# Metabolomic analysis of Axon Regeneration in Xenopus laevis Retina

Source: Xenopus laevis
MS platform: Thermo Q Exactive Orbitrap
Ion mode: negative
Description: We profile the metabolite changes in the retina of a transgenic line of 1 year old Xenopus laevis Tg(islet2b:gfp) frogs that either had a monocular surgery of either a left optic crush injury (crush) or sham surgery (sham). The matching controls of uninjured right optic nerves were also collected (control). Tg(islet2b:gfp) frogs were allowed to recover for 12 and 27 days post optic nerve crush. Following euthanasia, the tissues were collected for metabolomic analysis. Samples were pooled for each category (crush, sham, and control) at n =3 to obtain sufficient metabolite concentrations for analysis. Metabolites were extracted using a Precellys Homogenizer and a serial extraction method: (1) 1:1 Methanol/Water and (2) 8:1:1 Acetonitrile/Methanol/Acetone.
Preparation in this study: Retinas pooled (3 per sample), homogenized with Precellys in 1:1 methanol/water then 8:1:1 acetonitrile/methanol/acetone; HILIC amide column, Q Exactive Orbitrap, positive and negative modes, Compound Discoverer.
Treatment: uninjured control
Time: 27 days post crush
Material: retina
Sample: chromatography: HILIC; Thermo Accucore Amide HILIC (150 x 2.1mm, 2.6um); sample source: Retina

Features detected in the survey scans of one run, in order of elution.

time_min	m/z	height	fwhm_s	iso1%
2.68	222.0802	4.2e4	5	-
2.68	255.8224	4.1e4	4	-
2.68	129.9749	4.1e4	5	-
2.68	220.8140	3.5e4	9	-
2.68	418.0813	3.5e4	10	-
2.68	161.8417	3.4e4	4	-
2.68	257.8194	3.4e4	5	-
2.68	298.0967	3.4e4	5	-
2.68	236.0960	3.3e4	5	-
2.68	153.9913	3.2e4	10	-
2.68	182.8962	3.2e4	5	-
2.68	127.8964	3.1e4	5	-
2.68	314.1128	2.9e4	5	-
2.68	110.9989	2.9e4	6	-
2.68	316.9482	2.9e4	5	-
2.68	325.1845	2.7e4	10	-
2.68	284.0812	2.6e4	4	-
2.68	352.0731	2.6e4	5	-
2.68	265.1481	2.5e4	9	-
2.68	321.1032	2.5e4	4	-
2.68	311.1690	2.4e4	14	-
2.68	163.8388	2.3e4	4	-
2.68	141.8673	2.3e4	5	-
2.68	179.9023	2.2e4	6	-
2.68	443.6787	2.2e4	7	-
2.68	188.9327	2.2e4	6	-
2.68	229.7910	2.2e4	4	-
2.68	258.9163	2.1e4	6	-
2.68	185.8653	2.1e4	4	-
2.68	277.1310	1.9e4	4	-
2.68	126.8801	1.9e4	5	-
2.68	248.8024	1.8e4	5	-
2.68	219.0905	1.7e4	9	-
2.68	121.0033	1.7e4	13	-
2.68	263.1154	1.7e4	6	-
2.68	249.0995	1.7e4	9	-
2.68	318.0875	1.7e4	7	-
2.68	224.8268	1.7e4	7	-
2.68	423.2076	1.5e4	6	-
2.68	169.8735	1.5e4	7	-
2.68	216.8768	1.4e4	15	-
2.68	241.7579	1.4e4	10	-
2.68	146.8911	1.4e4	5	-
2.68	196.9465	1.4e4	7	-
2.68	157.8624	1.4e4	7	-
2.68	143.8643	1.3e4	6	-
2.68	252.1089	1.3e4	6	-
2.68	239.7604	1.2e4	6	-
2.68	171.8704	1.2e4	10	-
2.68	368.0843	1.2e4	5	-
2.68	236.0808	1.2e4	8	-
2.68	436.0718	1.1e4	18	-
2.68	789.3729	1.1e4	5	-
2.68	257.0468	1.1e4	8	-
2.68	119.9460	1.0e4	8	-
2.68	408.1794	9.9e3	13	-
2.68	115.0026	9.7e3	9	-
2.68	213.8026	9.4e3	4	-
2.68	156.8728	9.3e3	8	-
2.68	138.0187	9.3e3	7	-
2.68	157.9668	9.0e3	9	-
2.68	243.7553	8.6e3	20	-
2.68	337.0815	8.5e3	6	-
2.68	222.8112	8.4e3	8	-
2.68	148.9057	8.1e3	7	-
2.68	131.0353	7.9e3	9	-
2.68	181.8601	7.4e3	13	-
2.68	486.0687	6.8e3	9	-
2.75	82.9706	1.3e5	26	-
2.75	144.9909	7.9e4	23	-
2.75	68.9944	7.5e4	20	-
2.75	208.9874	1.7e4	18	-
2.75	180.9887	1.5e4	18	-
2.75	484.2643	1.4e4	10	-
2.75	224.0772	9.9e3	9	-
2.75	87.7085	8.2e3	7	-
2.75	84.9894	7.6e3	15	-
2.77	171.8310	8.1e3	17	-
2.86	165.9022	6.9e3	5	-
2.87	173.0844	1.3e5	6	12
2.87	305.9635	1.1e5	4	10
2.87	381.1605	1.1e5	4	24
2.87	125.8992	7.8e4	4	-
2.87	172.0911	7.7e4	5	22
2.87	172.0833	7.2e4	4	-
2.87	236.0870	6.9e4	4	-
2.87	142.8957	6.8e4	9	-
2.87	172.0904	5.5e4	3	-
2.87	224.8034	5.2e4	5	-
2.87	180.9725	5.1e4	7	-
2.87	135.9700	4.9e4	5	-
2.87	178.8149	4.5e4	4	-
2.87	158.8459	4.2e4	4	-
2.87	186.0015	3.8e4	8	-
2.87	309.9587	3.7e4	4	-
2.87	172.0821	3.6e4	4	-
2.87	164.0040	3.1e4	6	-
2.87	105.9592	3.1e4	13	-
2.87	214.8797	3.1e4	7	-
2.87	191.8546	3.0e4	4	-
2.87	189.9311	2.9e4	4	-
2.87	132.8695	2.8e4	12	-
2.87	132.8691	2.8e4	4	-
2.87	248.9606	2.4e4	7	-
2.87	201.1222	2.3e4	5	-
2.87	226.8015	2.2e4	6	-
2.87	102.9556	2.1e4	6	-
2.87	352.0730	2.1e4	4	-
2.87	284.0811	2.1e4	4	-
2.87	166.8325	2.0e4	4	-
2.87	270.0655	2.0e4	5	-
2.87	118.0136	1.9e4	7	-
2.87	231.9316	1.9e4	4	-
2.87	231.0709	1.8e4	4	-
2.87	185.8652	1.8e4	6	-
2.87	182.8962	1.8e4	4	-
2.87	197.8025	1.7e4	12	-
2.87	248.8024	1.7e4	5	-
2.87	437.6875	1.6e4	6	-
2.87	179.9022	1.6e4	6	-
2.87	172.0272	1.5e4	7	-
2.87	249.0994	1.4e4	5	-
2.87	222.8298	1.4e4	5	-
2.87	316.9482	1.4e4	7	-
2.87	172.0642	1.3e4	7	-
2.87	172.1482	1.1e4	18	-
2.87	258.9162	1.1e4	7	-
2.87	257.0466	1.1e4	4	-
2.87	196.9466	1.1e4	7	-
2.87	131.9893	1.0e4	6	-
2.87	157.9668	9.3e3	7	-
2.87	432.0970	9.2e3	8	-
2.87	384.9359	8.6e3	7	-
2.87	273.8275	8.6e3	5	-
2.87	222.8111	8.0e3	6	-
2.87	131.0353	7.8e3	7	-
2.87	208.8265	7.7e3	7	-
2.87	216.8768	7.6e3	9	-
2.87	169.8734	7.5e3	5	-
2.87	92.9269	7.1e3	14	-
2.87	141.8942	7.0e3	6	-
2.87	107.9847	7.0e3	9	-
2.87	159.8780	7.0e3	7	-
2.87	88.0028	6.6e3	7	-
2.87	308.1716	6.6e3	7	-
2.87	157.8623	6.3e3	8	-
2.87	445.6756	6.2e3	6	-
2.91	595.3263	1.1e4	10	-
2.93	84.9500	1.3e5	10	-
2.93	107.9927	6.5e4	4	-
2.93	128.9587	6.4e4	4	-
2.93	105.0182	3.4e4	4	-
2.93	172.8673	3.3e4	3	-
2.93	209.8335	2.8e4	4	-
2.93	129.9749	1.7e4	9	-
2.93	130.9557	1.1e4	5	-
2.93	219.8551	9.9e3	7	-
2.93	188.9326	8.1e3	8	-
2.93	204.9438	7.8e3	12	-
2.93	207.9183	6.5e3	8	-
2.93	104.9528	6.3e3	7	-
2.94	123.9010	1.3e5	7	-
2.94	165.0004	8.4e4	8	-
2.94	227.7937	8.4e4	7	-
2.94	178.9766	6.2e4	21	-
2.94	312.7317	4.5e4	4	9
2.94	198.8079	3.4e4	6	-
2.94	310.7337	2.4e4	4	-
2.94	158.8700	2.1e4	8	-
2.94	498.2803	1.8e4	4	-
2.94	229.7909	1.4e4	8	-
2.94	139.8960	1.4e4	7	-
2.94	438.2436	1.4e4	4	29
2.94	100.9038	1.2e4	8	-
2.94	316.7270	1.2e4	6	-
2.94	245.9887	1.2e4	7	-
2.94	180.8779	1.2e4	4	-
2.94	484.2645	1.1e4	4	-
2.94	436.0720	1.1e4	5	-
2.94	252.1088	1.0e4	8	-
2.94	368.0841	1.0e4	4	-
2.94	233.8272	9.5e3	7	-
2.94	146.8910	9.5e3	4	-
2.94	160.8684	8.9e3	6	-
2.94	214.8326	8.8e3	7	-
2.94	237.7955	7.8e3	5	-
2.94	197.9226	7.3e3	12	-
2.94	163.9849	7.1e3	19	-
2.94	108.9345	6.7e3	10	-
2.94	131.0352	6.6e3	5	-
2.96	172.0910	2.9e4	5	-
2.98	172.0828	2.6e4	7	-
3.01	157.8703	8.2e4	8	-
3.01	307.9610	5.3e4	8	-
3.01	139.0010	3.5e4	3	-
3.01	232.1090	2.9e4	7	-
3.01	180.8780	1.2e4	4	-
3.01	321.1030	8.4e3	8	-
3.03	189.8575	1.0e5	5	-
3.03	173.0844	8.7e4	7	-
3.03	391.1893	8.3e4	7	-
3.03	159.8686	6.2e4	5	-
3.03	381.1604	5.8e4	8	21
3.03	345.1836	3.8e4	7	-
3.03	156.0558	3.7e4	6	-
3.03	260.1406	3.2e4	8	-
3.03	180.9724	2.6e4	4	-
3.03	439.6845	2.5e4	3	-
3.03	441.6815	2.5e4	4	-
3.03	257.8193	2.3e4	4	-
3.03	255.8221	1.9e4	5	-
3.03	246.1248	1.9e4	9	-
3.03	248.9604	1.9e4	5	-
3.03	300.0970	1.8e4	5	-
3.03	105.9592	1.8e4	4	-
3.03	259.0500	1.7e4	5	-
3.03	284.0810	1.2e4	5	-
3.03	443.6783	1.1e4	4	-
3.03	300.0314	1.1e4	5	-
3.03	231.0709	9.8e3	5	-
3.03	195.8052	8.7e3	13	-
3.03	224.8267	6.9e3	9	-
3.10	227.7936	3.9e4	10	-
3.10	314.7293	1.1e4	5	-
3.10	139.8960	1.1e4	5	-
3.12	162.9816	1.2e5	10	-
3.14	84.9499	1.1e5	15	-
3.14	144.9909	5.9e4	5	-
3.14	105.0182	2.5e4	10	-
3.14	102.9556	1.4e4	4	-
3.14	130.9556	7.0e3	7	-
3.15	381.1604	1.2e5	4	22
3.15	391.1893	1.1e5	9	31
3.15	205.8393	8.4e4	9	-
3.15	441.6815	8.2e4	4	-
3.15	305.9635	8.0e4	9	12
3.15	207.8364	7.7e4	10	-
3.15	158.8459	7.4e4	4	-
3.15	148.0065	6.9e4	8	-
3.15	439.6844	6.7e4	4	-
3.15	345.1836	6.7e4	8	22
3.15	255.8222	6.0e4	4	-
3.15	139.0010	5.3e4	24	-
3.15	257.8193	5.0e4	4	-
3.15	232.1090	4.9e4	8	14
3.15	170.8702	4.9e4	8	-
3.15	260.1406	4.7e4	9	-
3.15	336.0781	4.7e4	9	-
3.15	443.6786	4.6e4	4	-
3.15	135.9700	4.5e4	6	-
3.15	178.8797	4.1e4	9	-
3.15	328.1281	3.9e4	4	-
3.15	250.1117	3.6e4	12	-
3.15	203.7987	3.4e4	22	-
3.15	222.0801	3.4e4	8	-
3.15	161.8416	3.3e4	4	-
3.15	246.1248	3.2e4	10	-
3.15	224.8033	3.2e4	5	-
3.15	191.8546	3.1e4	8	-
3.15	166.8325	3.1e4	8	-
3.15	298.0966	3.1e4	8	17
3.15	437.6876	3.0e4	4	-
3.15	164.0040	2.9e4	9	-
3.15	309.9586	2.8e4	8	10
3.15	209.8334	2.5e4	9	-
3.15	314.1125	2.4e4	5	-
3.15	153.9913	2.4e4	24	-
3.15	293.0895	2.3e4	4	-
3.15	236.0958	2.3e4	10	18
3.15	284.0811	2.3e4	9	-
3.15	105.9592	2.1e4	4	-
3.15	259.8165	2.0e4	4	-
3.15	182.8961	2.0e4	8	-
3.15	469.7128	2.0e4	4	-
3.15	231.0708	2.0e4	4	-
3.15	239.7603	1.9e4	4	-
3.15	180.8780	1.9e4	12	-
3.15	467.7159	1.8e4	4	-
3.15	321.1029	1.8e4	4	-
3.15	270.0654	1.8e4	10	-
3.15	218.8169	1.8e4	9	-
3.15	219.0905	1.8e4	9	-
3.15	277.1308	1.8e4	8	-
3.15	128.9319	1.7e4	10	-
3.15	445.6757	1.7e4	4	-
3.15	249.0994	1.6e4	9	-
3.15	263.1150	1.6e4	4	-
3.15	138.0046	1.6e4	9	-
3.15	318.0873	1.6e4	7	-
3.15	352.0730	1.5e4	10	-
3.15	302.0285	1.4e4	5	-
3.15	220.8140	1.3e4	24	-
3.15	157.8622	1.2e4	4	-
3.15	224.0771	1.2e4	8	-
3.15	252.1088	1.1e4	10	-
3.15	433.2361	1.1e4	9	-
3.15	419.2206	1.1e4	16	-
3.15	129.9748	1.0e4	5	-
3.15	192.9284	1.0e4	9	-
3.15	179.8413	1.0e4	7	-
3.15	141.8671	9.7e3	8	-
3.15	219.8551	9.6e3	4	-
3.15	159.8445	9.4e3	7	-
3.15	126.8800	9.0e3	9	-
3.15	257.0467	9.0e3	10	-
3.15	287.0781	9.0e3	10	-
3.15	163.9073	8.7e3	7	-
3.15	423.2074	8.6e3	9	-
3.15	408.1793	8.4e3	4	-
3.15	132.8624	8.2e3	7	-
3.15	115.0026	8.2e3	5	-
3.15	222.8296	8.1e3	9	-
3.15	287.1516	8.1e3	12	-
3.15	208.0591	8.0e3	9	-
3.15	144.0558	7.8e3	7	-
3.15	126.9040	7.4e3	8	-
3.15	236.0806	7.3e3	9	-
3.15	131.0353	7.3e3	5	-
3.15	436.0718	7.3e3	7	-
3.15	429.1450	7.1e3	7	-
3.15	238.8582	7.0e3	16	-
3.15	272.0624	7.0e3	10	-
3.15	504.7111	7.0e3	4	-
3.15	159.8593	7.0e3	7	-
3.15	161.8491	6.9e3	9	-
3.15	100.9038	6.8e3	12	-
3.15	248.8871	6.7e3	10	-
3.15	228.7985	6.6e3	10	-
3.15	245.7927	6.5e3	4	-
3.17	178.9766	4.7e4	36	-
3.19	216.8767	9.8e3	9	-
3.19	157.9668	8.5e3	7	-
3.20	172.0911	7.8e4	6	-
3.20	180.8990	7.3e4	8	-
3.20	176.8167	4.0e4	8	-
3.20	146.9377	3.8e4	7	-
3.20	189.9310	3.7e4	8	-
3.20	224.8033	3.6e4	4	-
3.20	125.8981	3.5e4	9	-
3.20	214.8796	3.4e4	8	-
3.20	172.8672	3.0e4	8	-
3.20	185.8652	2.4e4	7	-
3.20	105.9592	2.1e4	6	-
3.20	179.9022	1.7e4	8	-
3.20	231.9315	1.6e4	8	-
3.20	188.9326	1.4e4	6	-
3.20	180.8130	1.3e4	7	-
3.20	224.8267	1.2e4	8	-
3.20	204.9437	1.1e4	8	-
3.20	207.9182	8.1e3	9	-
3.20	339.2331	7.6e3	7	-
3.20	512.2955	7.3e3	16	-
3.22	107.9927	2.8e4	7	-
3.22	300.0314	1.2e4	9	-
3.24	180.9725	4.9e4	5	-
3.24	248.9606	3.3e4	4	-
3.24	443.6786	2.4e4	4	-
3.24	300.0971	1.9e4	3	-
3.24	437.6876	1.9e4	4	-
3.24	316.9482	1.5e4	12	-
3.24	197.8122	1.4e4	14	-
3.24	221.8522	1.4e4	5	-
3.24	135.0190	1.1e4	5	-
3.24	172.1110	9.6e3	12	-
3.24	438.2436	9.4e3	26	-
3.24	264.9347	7.6e3	4	-
3.24	118.9297	6.6e3	23	-
3.24	172.0980	6.1e3	12	-
3.26	171.8309	6.1e3	13	-
3.33	381.1604	1.1e5	4	24
3.33	391.1893	1.1e5	4	20
3.33	157.8703	1.0e5	4	-
3.33	159.8686	9.5e4	4	-
3.33	307.9608	7.9e4	4	-
3.33	158.8459	7.8e4	4	-
3.33	125.8992	7.3e4	4	-
3.33	236.0869	6.9e4	4	-
3.33	178.8148	6.7e4	4	-
3.33	196.8109	5.3e4	9	-
3.33	146.9377	5.2e4	4	-
3.33	345.1836	5.2e4	4	-
3.33	186.0014	5.2e4	4	-
3.33	135.9700	5.0e4	4	-
3.33	142.8957	5.0e4	13	-
3.33	227.7936	5.0e4	4	-
3.33	176.8166	4.5e4	4	-
3.33	232.1090	4.5e4	4	-
3.33	260.1406	4.5e4	4	-
3.33	125.8980	4.1e4	4	-
3.33	187.1065	4.0e4	4	-
3.33	246.1248	3.5e4	10	-
3.33	309.9585	3.5e4	4	-
3.33	214.8796	3.3e4	4	-
3.33	166.8324	3.2e4	4	-
3.33	300.0970	2.8e4	4	-
3.33	185.8651	2.7e4	4	-
3.33	127.8963	2.3e4	4	-
3.33	293.0895	2.2e4	4	-
3.33	219.0905	2.1e4	10	-
3.33	231.9315	2.1e4	4	-
